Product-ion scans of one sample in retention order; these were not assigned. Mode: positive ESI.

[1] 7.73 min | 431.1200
- 281.3036;8
- 318.9467;26
- 320.9417;45
- 341.1869;8
- 342.1785;14
- 343.0978;30
- 385.1869;15
- 386.1703;95
- 387.1675;100
- 413.2768;25

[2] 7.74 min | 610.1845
- 149.0449;48
- 221.0843;49
- 239.0950;36
- 281.0512;28
- 285.0098;100
- 299.0619;55
- 344.9766;18
- 355.0699;90
- 400.9848;23
- 418.9956;20

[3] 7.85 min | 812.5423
- 193.1173;6
- 207.9663;80
- 605.6528;97
- 627.6625;66
- 645.6854;6
- 714.7648;48
- 725.6218;100
- 769.4066;7
- 794.4390;5
- 795.6138;9

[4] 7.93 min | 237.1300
- 105.0398;18
- 109.1370;5
- 113.1392;6
- 117.0690;18
- 177.1704;14
- 179.1425;5
- 191.1212;10
- 195.0757;13
- 201.1494;5
- 219.1674;100

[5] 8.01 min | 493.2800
- 363.2457;14
- 388.3302;100
- 406.3903;33
- 433.3676;29
- 435.2935;36
- 457.3644;21
- 458.4896;16
- 475.3336;94
- 476.4009;56
- 484.8939;15

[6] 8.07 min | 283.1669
- 119.1139;5
- 153.0505;4
- 155.0033;11
- 171.0807;6
- 209.1159;10
- 211.1013;100
- 211.8194;3
- 227.1222;88
- 247.1604;4
- 265.1946;61

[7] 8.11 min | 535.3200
- 97.0651;7
- 142.1226;100
- 160.1331;90
- 212.8169;6
- 326.0910;5
- 364.7611;5
- 376.2583;11
- 417.8574;14
- 476.8702;26
- 489.6794;6

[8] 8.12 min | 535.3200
- 376.3757;54
- 448.4297;8
- 475.3576;9
- 476.6854;7
- 499.4292;9
- 503.2669;12
- 517.4216;100
- 518.2042;12
- 519.2674;36
- 535.3246;24

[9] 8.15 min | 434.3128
- 269.2520;4
- 304.2611;4
- 323.0974;4
- 371.4014;7
- 376.3433;80
- 387.4168;4
- 388.3289;15
- 389.2552;100
- 416.4555;12
- 417.3193;19

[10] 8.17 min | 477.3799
- 102.0753;100
- 376.3048;29
- 377.3529;10
- 378.3302;3
- 419.3444;1
- 458.6539;1
- 459.4154;4
- 460.3772;1

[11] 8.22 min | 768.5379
- 193.1573;27
- 404.2677;25
- 459.3282;31
- 541.3784;48
- 569.3623;28
- 576.5853;33
- 596.4481;25
- 620.1138;25
- 750.4618;77
- 751.5177;100

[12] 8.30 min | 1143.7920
- 662.5431;12
- 755.2638;8
- 1026.4961;5
- 1086.6270;45
- 1102.6702;7
- 1126.1041;100

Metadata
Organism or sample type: Homo sapiens
Instrument: LTQ Orbitrap Velos
Preparation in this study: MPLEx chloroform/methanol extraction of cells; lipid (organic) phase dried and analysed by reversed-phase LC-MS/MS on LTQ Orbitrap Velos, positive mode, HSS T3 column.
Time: 12 h
Material: primary human airway epithelial cells
Method: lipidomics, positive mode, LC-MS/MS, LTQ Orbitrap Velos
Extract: MPLEx chloroform/methanol, lipid phase
Treatment: icMERS-CoV infection
Title: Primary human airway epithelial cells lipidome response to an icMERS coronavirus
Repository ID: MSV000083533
